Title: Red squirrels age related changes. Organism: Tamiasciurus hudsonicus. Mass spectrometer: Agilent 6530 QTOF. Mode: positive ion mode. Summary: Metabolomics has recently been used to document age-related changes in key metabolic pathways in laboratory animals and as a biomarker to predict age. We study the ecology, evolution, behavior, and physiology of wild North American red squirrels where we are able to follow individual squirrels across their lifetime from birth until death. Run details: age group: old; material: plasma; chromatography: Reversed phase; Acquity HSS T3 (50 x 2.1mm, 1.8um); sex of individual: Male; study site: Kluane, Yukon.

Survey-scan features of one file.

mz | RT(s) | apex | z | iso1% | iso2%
217.114 | 49 | 2.7e3 | - | - | -
147.076 | 50 | 1.7e4 | - | - | -
164.919 | 50 | 4.8e3 | - | - | -
143.030 | 50 | 3.7e3 | - | - | -
276.107 | 50 | 3.1e3 | - | - | -
198.091 | 50 | 3.1e3 | - | - | -
197.001 | 50 | 2.9e3 | - | - | -
323.000 | 50 | 2.8e3 | - | - | -
217.065 | 50 | 3.4e3 | - | - | -
219.025 | 51 | 7.6e3 | - | - | -
113.023 | 51 | 4.5e3 | - | - | -
173.040 | 51 | 3.6e3 | - | - | -
276.108 | 51 | 3.2e3 | - | - | -
308.102 | 51 | 8.8e3 | - | - | -
83.021 | 51 | 4.7e3 | - | - | -
91.038 | 51 | 3.6e3 | - | - | -
339.089 | 51 | 3.6e3 | - | - | -
233.980 | 52 | 3.1e3 | - | - | -
142.938 | 52 | 5.5e3 | - | - | -
259.093 | 52 | 4.6e3 | - | - | -
354.078 | 52 | 4.4e3 | - | - | -
143.116 | 52 | 4.2e3 | - | - | -
84.044 | 53 | 1.4e4 | - | - | -
155.042 | 53 | 4.5e3 | - | - | -
303.056 | 53 | 3.4e3 | - | - | -
55.054 | 53 | 1.8e4 | - | - | -
219.094 | 53 | 8.5e3 | - | - | -
254.121 | 53 | 8.1e3 | - | - | -
162.054 | 53 | 6.8e3 | - | - | -
261.095 | 53 | 4.5e3 | - | - | -
170.077 | 53 | 3.6e3 | - | - | -
256.047 | 55 | 4.3e3 | - | - | -
189.124 | 56 | 1.3e4 | - | - | -
211.105 | 56 | 6.9e3 | - | - | -
76.040 | 56 | 4.9e3 | - | - | -
74.024 | 56 | 4.3e3 | - | - | -
245.077 | 56 | 3.7e3 | - | - | -
267.060 | 56 | 1.3e4 | - | - | -
186.110 | 56 | 9.6e3 | - | - | -
128.070 | 56 | 3.5e3 | - | - | -
